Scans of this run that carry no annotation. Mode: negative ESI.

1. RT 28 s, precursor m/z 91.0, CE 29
Abundant: 90.8
Low abundance: 75.0, 89.0

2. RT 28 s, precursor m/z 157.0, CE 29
Abundant: 157.0
Low abundance: 110.9, 111.9, 112.9, 129.0, 137.9, 139.0, 140.1

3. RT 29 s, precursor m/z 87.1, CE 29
Abundant: 86.8
Low abundance: 85.9

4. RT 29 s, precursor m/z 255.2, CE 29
Abundant: 237.2, 255.2
Less abundant: 210.8
Low abundance: 103.9, 114.8, 183.3, 187.1, 194.9, 208.3, 209.8, 212.2, 225.2, 231.9, 232.6, 238.1, 244.7

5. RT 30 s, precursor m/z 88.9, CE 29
Abundant: 88.7
Low abundance: 70.9

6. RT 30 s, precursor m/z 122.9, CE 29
Abundant: 122.8
Low abundance: 59.9, 62.9, 77.7, 78.9, 93.9, 94.9, 103.9, 105.0

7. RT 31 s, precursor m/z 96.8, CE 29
Abundant: 96.7
Low abundance: 52.8

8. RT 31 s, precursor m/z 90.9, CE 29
Abundant: 90.8
Low abundance: 70.9, 88.8

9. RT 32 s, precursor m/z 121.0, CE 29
Abundant: 120.7
Less abundant: 92.9
Low abundance: 58.9, 60.7, 73.9, 76.9, 77.9, 91.9, 102.8

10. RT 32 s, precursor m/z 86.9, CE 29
Abundant: 86.8
Low abundance: 85.9

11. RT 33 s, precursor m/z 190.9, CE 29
Abundant: 110.8
Less abundant: 172.9
Low abundance: 128.8

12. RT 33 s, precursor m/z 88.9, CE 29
Abundant: 88.8

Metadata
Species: Nicotiana tabacum
This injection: strain: White Burley; material: leaf; method: LC-MS negative ion mode, Thermo LTQ
Study: M-CMV infected Nicotiana tabacum
